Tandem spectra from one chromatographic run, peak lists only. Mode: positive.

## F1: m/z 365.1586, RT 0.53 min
<pre>
(305.157, 9)
(363.161, 100)
(365.156, 63)
</pre>

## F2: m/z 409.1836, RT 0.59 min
<pre>
(349.183, 8)
(350.192, 2)
(407.188, 38)
(409.183, 100)
</pre>

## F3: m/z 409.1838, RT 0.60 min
<pre>
(305.159, 2)
(349.183, 3)
(407.188, 39)
(409.184, 100)
</pre>

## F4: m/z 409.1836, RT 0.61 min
<pre>
(349.184, 5)
(350.187, 3)
(407.189, 40)
(409.182, 100)
</pre>

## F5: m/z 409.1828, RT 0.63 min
<pre>
(349.180, 4)
(407.188, 38)
(409.182, 100)
</pre>

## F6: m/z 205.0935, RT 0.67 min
<pre>
(116.982, 5)
(118.942, 6)
(126.045, 6)
(129.062, 6)
(131.074, 6)
(143.074, 7)
(144.082, 7)
(146.059, 15)
(160.057, 6)
(161.067, 12)
(162.110, 6)
(163.031, 14)
(186.954, 6)
(187.149, 6)
(188.071, 55)
(189.042, 10)
(194.979, 7)
(205.091, 100)
</pre>

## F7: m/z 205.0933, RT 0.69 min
<pre>
(100.990, 9)
(113.965, 4)
(115.058, 4)
(117.071, 12)
(126.089, 5)
(132.082, 4)
(134.020, 5)
(141.969, 4)
(142.974, 5)
(146.061, 16)
(147.958, 4)
(157.000, 4)
(157.067, 4)
(163.031, 9)
(174.052, 4)
(181.948, 4)
(188.071, 28)
(205.090, 100)
</pre>

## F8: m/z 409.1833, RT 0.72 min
<pre>
(349.187, 9)
(407.188, 100)
(409.185, 81)
</pre>

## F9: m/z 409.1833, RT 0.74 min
<pre>
(349.182, 8)
(407.189, 100)
(409.185, 70)
</pre>

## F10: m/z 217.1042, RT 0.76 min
<pre>
(86.056, 10)
(108.063, 7)
(125.986, 16)
(133.930, 21)
(138.005, 7)
(142.045, 10)
(143.073, 8)
(144.082, 20)
(151.004, 8)
(158.997, 6)
(162.026, 3)
(173.090, 11)
(188.925, 8)
(194.994, 7)
(203.008, 12)
(204.118, 12)
(207.076, 10)
(217.105, 100)
</pre>

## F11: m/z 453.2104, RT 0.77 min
<pre>
(143.071, 2)
(284.044, 2)
(391.207, 3)
(393.211, 7)
(451.217, 43)
(451.284, 2)
(453.210, 100)
</pre>

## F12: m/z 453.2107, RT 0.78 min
<pre>
(183.777, 2)
(192.094, 2)
(297.051, 2)
(393.215, 8)
(395.212, 2)
(449.299, 2)
(451.214, 45)
(451.319, 3)
(453.210, 100)
</pre>

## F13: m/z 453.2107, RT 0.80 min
<pre>
(89.062, 2)
(367.117, 2)
(393.216, 6)
(451.215, 43)
(453.210, 100)
</pre>

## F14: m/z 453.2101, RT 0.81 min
<pre>
(332.088, 2)
(339.689, 2)
(393.209, 10)
(394.209, 2)
(410.025, 2)
(438.243, 2)
(449.869, 2)
(451.163, 2)
(451.214, 45)
(453.210, 100)
</pre>

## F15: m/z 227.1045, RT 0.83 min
<pre>
(81.035, 7)
(116.978, 5)
(130.046, 6)
(136.958, 5)
(139.052, 7)
(145.027, 8)
(153.951, 5)
(161.009, 10)
(161.966, 7)
(163.939, 20)
(179.976, 5)
(181.045, 10)
(181.952, 25)
(183.111, 6)
(189.044, 11)
(204.965, 19)
(205.088, 7)
(227.103, 100)
</pre>

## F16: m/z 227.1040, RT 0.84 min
<pre>
(97.065, 5)
(118.941, 5)
(119.002, 6)
(139.053, 5)
(145.016, 11)
(161.065, 12)
(161.964, 7)
(166.043, 5)
(174.985, 5)
(183.082, 11)
(184.974, 5)
(186.952, 7)
(189.045, 6)
(202.994, 6)
(204.959, 8)
(207.053, 16)
(209.950, 5)
(227.105, 100)
</pre>

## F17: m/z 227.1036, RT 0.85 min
<pre>
(97.110, 5)
(97.967, 8)
(117.980, 8)
(139.052, 12)
(145.019, 15)
(145.957, 6)
(153.958, 9)
(163.028, 6)
(163.939, 7)
(179.955, 5)
(181.038, 7)
(181.951, 11)
(183.078, 15)
(184.967, 7)
(189.041, 6)
(205.092, 10)
(207.055, 25)
(227.104, 100)
</pre>

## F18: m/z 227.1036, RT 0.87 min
<pre>
(108.961, 5)
(116.973, 4)
(117.978, 3)
(125.060, 4)
(149.099, 7)
(160.960, 3)
(163.031, 3)
(163.073, 4)
(163.937, 5)
(179.022, 4)
(181.038, 7)
(181.948, 4)
(186.957, 6)
(204.977, 5)
(205.034, 4)
(205.088, 9)
(207.051, 12)
(227.104, 100)
</pre>

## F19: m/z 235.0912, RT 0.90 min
<pre>
(131.067, 18)
(132.957, 38)
(138.036, 51)
(147.035, 34)
(148.989, 18)
(161.069, 18)
(162.068, 21)
(163.122, 17)
(169.932, 35)
(172.041, 19)
(179.001, 37)
(196.028, 16)
(206.099, 28)
(207.054, 20)
(212.081, 20)
(217.109, 23)
(231.031, 19)
(235.094, 100)
</pre>

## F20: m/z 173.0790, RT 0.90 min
<pre>
(84.939, 7)
(84.960, 10)
(87.042, 9)
(88.012, 7)
(114.949, 6)
(119.080, 11)
(122.017, 8)
(127.058, 5)
(131.975, 6)
(145.103, 4)
(149.934, 10)
(155.104, 2)
(156.966, 6)
(157.092, 8)
(159.052, 11)
(173.078, 100)
</pre>

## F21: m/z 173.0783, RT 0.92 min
<pre>
(80.991, 11)
(87.002, 13)
(101.059, 11)
(107.014, 9)
(107.949, 8)
(108.987, 8)
(113.964, 8)
(114.064, 12)
(117.945, 8)
(130.977, 8)
(131.930, 7)
(132.096, 7)
(143.987, 8)
(148.973, 7)
(149.936, 7)
(150.010, 8)
(167.957, 10)
(173.079, 100)
</pre>

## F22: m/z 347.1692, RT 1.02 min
<pre>
(137.058, 5)
(139.037, 4)
(143.017, 4)
(145.088, 4)
(161.055, 4)
(175.118, 4)
(179.012, 5)
(188.018, 4)
(205.100, 4)
(227.201, 4)
(257.076, 4)
(274.980, 4)
(299.176, 4)
(301.056, 4)
(343.250, 5)
(345.131, 4)
(345.157, 10)
(347.168, 100)
</pre>

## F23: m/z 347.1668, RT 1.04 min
<pre>
(100.943, 5)
(112.115, 5)
(123.045, 5)
(148.064, 5)
(165.073, 6)
(167.056, 6)
(186.079, 5)
(187.153, 7)
(236.991, 5)
(281.169, 5)
(283.960, 4)
(291.059, 4)
(300.121, 6)
(302.778, 6)
(310.172, 5)
(329.216, 6)
(345.147, 6)
(347.167, 100)
</pre>

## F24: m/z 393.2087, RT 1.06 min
<pre>
(90.976, 8)
(97.041, 6)
(136.113, 6)
(149.023, 22)
(170.073, 7)
(179.947, 7)
(194.078, 6)
(221.069, 7)
(283.107, 7)
(288.107, 6)
(298.115, 9)
(311.028, 6)
(337.102, 6)
(347.195, 6)
(359.129, 8)
(387.261, 6)
(391.193, 31)
(393.213, 100)
</pre>

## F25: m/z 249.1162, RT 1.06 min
<pre>
(124.061, 14)
(125.026, 15)
(132.961, 12)
(138.000, 11)
(139.051, 13)
(153.954, 13)
(155.020, 12)
(158.157, 12)
(161.063, 14)
(163.028, 26)
(181.036, 8)
(188.034, 5)
(201.990, 8)
(208.092, 12)
(225.005, 14)
(226.952, 16)
(227.055, 13)
(249.116, 100)
</pre>

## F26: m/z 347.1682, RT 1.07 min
<pre>
(97.065, 5)
(101.062, 7)
(105.047, 6)
(107.052, 5)
(111.964, 6)
(130.929, 5)
(179.085, 5)
(182.927, 5)
(187.143, 11)
(215.092, 6)
(239.090, 7)
(261.131, 8)
(292.879, 9)
(307.004, 5)
(307.081, 7)
(345.171, 5)
(345.231, 5)
(347.167, 100)
</pre>

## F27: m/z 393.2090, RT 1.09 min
<pre>
(86.100, 6)
(116.002, 5)
(149.022, 14)
(157.089, 4)
(167.035, 9)
(183.008, 4)
(224.056, 6)
(227.103, 4)
(250.165, 4)
(255.072, 5)
(276.082, 5)
(298.021, 6)
(348.191, 7)
(349.199, 5)
(353.987, 5)
(363.149, 6)
(391.194, 31)
(393.209, 100)
</pre>

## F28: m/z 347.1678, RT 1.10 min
<pre>
(100.039, 4)
(117.071, 5)
(201.104, 4)
(235.105, 4)
(236.110, 5)
(257.127, 5)
(259.085, 5)
(281.091, 5)
(291.137, 5)
(292.220, 5)
(293.152, 6)
(313.234, 6)
(316.878, 4)
(318.008, 7)
(320.218, 9)
(331.892, 6)
(336.001, 5)
(347.168, 100)
</pre>

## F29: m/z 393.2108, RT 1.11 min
<pre>
(121.075, 6)
(129.001, 9)
(149.021, 22)
(170.974, 6)
(245.049, 6)
(251.082, 6)
(273.084, 6)
(274.001, 7)
(289.936, 7)
(327.154, 10)
(341.257, 7)
(345.096, 7)
(347.189, 17)
(365.204, 8)
(370.174, 6)
(377.171, 7)
(391.189, 42)
(393.210, 100)
</pre>

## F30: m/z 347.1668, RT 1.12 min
<pre>
(84.042, 9)
(85.048, 7)
(109.075, 13)
(112.076, 10)
(145.082, 14)
(153.080, 10)
(177.126, 10)
(184.112, 10)
(199.163, 18)
(217.107, 9)
(226.968, 14)
(267.212, 11)
(268.088, 8)
(307.998, 15)
(311.116, 14)
(317.840, 10)
(345.161, 11)
(347.165, 100)
</pre>

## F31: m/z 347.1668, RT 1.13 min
<pre>
(133.102, 16)
(138.045, 8)
(147.069, 9)
(162.080, 13)
(181.100, 9)
(202.848, 10)
(230.127, 8)
(254.009, 9)
(257.002, 11)
(267.271, 9)
(283.270, 9)
(311.055, 8)
(331.167, 11)
(338.094, 12)
(342.201, 9)
(345.139, 8)
(345.236, 11)
(347.164, 100)
</pre>

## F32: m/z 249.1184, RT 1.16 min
<pre>
(119.000, 5)
(142.081, 7)
(145.017, 14)
(148.054, 6)
(156.139, 8)
(162.068, 6)
(165.047, 6)
(182.061, 5)
(182.083, 8)
(183.074, 7)
(189.044, 8)
(193.033, 8)
(205.092, 6)
(207.051, 16)
(221.075, 8)
(224.952, 6)
(227.113, 6)
(249.119, 100)
</pre>

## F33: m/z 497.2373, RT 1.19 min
<pre>
(303.357, 4)
(391.046, 4)
(437.238, 12)
(449.264, 5)
(492.847, 4)
(495.240, 98)
(497.237, 100)
</pre>

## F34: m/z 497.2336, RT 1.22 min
<pre>
(437.231, 21)
(495.239, 82)
(497.234, 100)
</pre>

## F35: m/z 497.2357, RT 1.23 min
<pre>
(437.238, 13)
(438.244, 7)
(495.241, 100)
(497.236, 83)
</pre>

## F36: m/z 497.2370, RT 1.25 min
<pre>
(437.242, 9)
(495.240, 100)
(497.236, 89)
</pre>

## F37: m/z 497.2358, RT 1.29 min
<pre>
(437.233, 36)
(439.244, 5)
(495.239, 100)
(497.233, 91)
</pre>

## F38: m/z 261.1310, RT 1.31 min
<pre>
(111.044, 10)
(116.063, 10)
(127.884, 8)
(146.057, 7)
(149.110, 18)
(164.026, 8)
(172.077, 9)
(178.926, 8)
(179.067, 15)
(187.100, 10)
(189.952, 12)
(195.960, 10)
(199.113, 10)
(203.008, 11)
(236.067, 8)
(237.972, 19)
(247.063, 9)
(261.133, 100)
</pre>

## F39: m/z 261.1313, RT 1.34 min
<pre>
(129.069, 13)
(144.889, 14)
(171.984, 9)
(182.984, 8)
(183.998, 16)
(210.920, 7)
(212.021, 16)
(213.079, 16)
(218.959, 7)
(225.088, 10)
(231.247, 18)
(237.108, 13)
(242.898, 12)
(244.083, 7)
(248.168, 19)
(254.960, 11)
(259.111, 29)
(261.128, 100)
</pre>

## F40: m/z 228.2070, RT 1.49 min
<pre>
(88.967, 8)
(114.973, 8)
(118.945, 11)
(125.961, 8)
(136.952, 12)
(144.955, 8)
(145.927, 17)
(153.957, 14)
(158.964, 8)
(159.965, 8)
(163.937, 9)
(167.921, 9)
(181.950, 100)
(186.955, 27)
(203.992, 12)
(204.949, 11)
(205.000, 8)
(209.090, 11)
</pre>

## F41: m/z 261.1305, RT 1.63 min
<pre>
(148.059, 7)
(189.865, 11)
(199.066, 5)
(218.082, 8)
(221.152, 7)
(227.062, 10)
(237.108, 8)
(238.952, 5)
(242.174, 7)
(254.955, 6)
(259.121, 12)
(261.132, 100)
</pre>

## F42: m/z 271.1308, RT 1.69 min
<pre>
(82.065, 48)
(87.049, 64)
(146.017, 39)
(168.921, 66)
(187.878, 43)
(194.120, 52)
(218.864, 56)
(225.065, 46)
(229.226, 75)
(230.030, 66)
(233.063, 54)
(234.071, 18)
(242.889, 64)
(243.151, 39)
(251.078, 100)
(252.088, 52)
(265.040, 56)
(266.247, 30)
</pre>

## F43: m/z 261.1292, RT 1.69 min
<pre>
(83.084, 93)
(94.029, 71)
(170.108, 83)
(188.069, 100)
(209.039, 69)
(225.053, 50)
(237.949, 50)
(254.959, 76)
</pre>

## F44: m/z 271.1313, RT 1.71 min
<pre>
(115.056, 13)
(121.044, 16)
(149.963, 10)
(163.030, 12)
(165.038, 11)
(166.090, 11)
(175.974, 13)
(176.147, 13)
(176.975, 10)
(178.085, 10)
(181.034, 11)
(209.116, 13)
(224.046, 12)
(225.055, 13)
(230.887, 12)
(236.870, 10)
(262.876, 11)
(271.132, 100)
</pre>

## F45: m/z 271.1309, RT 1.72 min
<pre>
(134.961, 15)
(147.020, 24)
(153.071, 29)
(161.062, 28)
(163.024, 51)
(181.033, 21)
(189.041, 17)
(199.062, 18)
(207.053, 17)
(209.893, 19)
(211.134, 17)
(226.925, 17)
(227.990, 29)
(234.946, 17)
(241.145, 18)
(242.021, 25)
(251.081, 52)
(271.129, 100)
</pre>

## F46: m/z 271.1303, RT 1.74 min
<pre>
(95.084, 10)
(117.972, 9)
(145.015, 8)
(161.067, 10)
(163.029, 9)
(172.048, 11)
(174.070, 12)
(174.897, 6)
(181.938, 6)
(189.040, 7)
(203.935, 9)
(205.048, 11)
(207.051, 17)
(237.077, 6)
(237.108, 12)
(245.078, 10)
(266.915, 9)
(271.131, 100)
</pre>

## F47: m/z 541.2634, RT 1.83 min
<pre>
(399.830, 4)
(437.234, 4)
(481.262, 24)
(539.267, 100)
(541.263, 91)
</pre>

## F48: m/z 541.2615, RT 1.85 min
<pre>
(166.871, 4)
(245.080, 5)
(250.919, 5)
(302.976, 4)
(306.683, 5)
(385.749, 5)
(429.431, 5)
(479.246, 4)
(481.258, 26)
(482.267, 6)
(512.593, 4)
(516.507, 4)
(539.265, 100)
(541.262, 82)
</pre>

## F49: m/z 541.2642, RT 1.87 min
<pre>
(282.109, 4)
(481.268, 14)
(539.267, 88)
(541.262, 100)
</pre>

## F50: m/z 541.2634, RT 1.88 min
<pre>
(481.265, 12)
(482.260, 4)
(507.489, 4)
(539.266, 92)
(541.265, 100)
</pre>

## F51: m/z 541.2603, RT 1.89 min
<pre>
(481.263, 10)
(539.267, 100)
(541.263, 63)
</pre>

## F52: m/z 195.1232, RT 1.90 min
<pre>
(84.960, 41)
(120.981, 45)
(134.100, 36)
(135.043, 100)
(154.122, 25)
(180.904, 21)
(195.125, 58)
</pre>

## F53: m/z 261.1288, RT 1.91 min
<pre>
(129.054, 8)
(167.984, 7)
(196.908, 12)
(214.922, 10)
(219.040, 6)
(219.063, 9)
(224.016, 13)
(236.911, 12)
(237.001, 9)
(247.293, 4)
(257.908, 9)
(261.132, 100)
</pre>

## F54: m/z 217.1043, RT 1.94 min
<pre>
(75.913, 13)
(122.915, 13)
(123.082, 19)
(150.998, 6)
(153.931, 10)
(176.930, 11)
(188.025, 9)
(192.909, 5)
(193.016, 11)
(198.959, 10)
(207.053, 17)
(215.086, 11)
(217.106, 100)
</pre>

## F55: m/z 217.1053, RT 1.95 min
<pre>
(84.960, 10)
(106.085, 11)
(121.883, 9)
(146.960, 8)
(147.971, 4)
(165.005, 10)
(198.147, 8)
(201.110, 10)
(212.960, 7)
(217.104, 100)
</pre>

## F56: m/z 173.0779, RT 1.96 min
<pre>
(80.997, 15)
(84.960, 31)
(102.972, 21)
(108.911, 12)
(122.018, 21)
(126.970, 15)
(131.936, 20)
(140.952, 12)
(145.075, 13)
(147.997, 15)
(148.986, 15)
(149.966, 15)
(150.013, 59)
(167.949, 20)
(167.970, 15)
(173.079, 100)
</pre>

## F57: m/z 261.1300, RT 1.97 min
<pre>
(114.946, 12)
(143.873, 10)
(166.123, 10)
(196.893, 12)
(198.050, 13)
(204.118, 11)
(218.093, 12)
(234.951, 9)
(237.943, 9)
(238.059, 18)
(257.084, 8)
(257.891, 6)
(259.071, 5)
(259.106, 10)
(261.127, 100)
</pre>

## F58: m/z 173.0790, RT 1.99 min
<pre>
(84.957, 8)
(90.904, 10)
(109.099, 12)
(130.963, 27)
(131.927, 20)
(132.006, 17)
(148.974, 9)
(149.945, 23)
(150.013, 23)
(156.957, 12)
(167.953, 15)
(173.079, 100)
</pre>

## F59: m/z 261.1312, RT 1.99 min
<pre>
(126.971, 11)
(168.135, 14)
(172.075, 10)
(178.944, 10)
(183.143, 9)
(188.979, 12)
(194.909, 11)
(236.939, 8)
(237.877, 9)
(244.152, 8)
(254.933, 6)
(259.098, 5)
(261.128, 100)
</pre>

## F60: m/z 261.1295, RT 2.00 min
<pre>
(115.054, 67)
(128.061, 100)
(142.124, 69)
(143.882, 56)
(164.075, 87)
(205.984, 85)
(235.099, 44)
(239.017, 44)
(243.065, 90)
(255.918, 74)
(256.071, 67)
</pre>

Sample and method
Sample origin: Homo sapiens
Instrument: maXis
Preparation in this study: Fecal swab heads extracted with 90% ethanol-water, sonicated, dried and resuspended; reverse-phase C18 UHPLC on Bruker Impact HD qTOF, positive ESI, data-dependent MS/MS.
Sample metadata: extract: 90% ethanol-water; material: feces (swab extract)
Data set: AMG Veg 500 09222016
Accession: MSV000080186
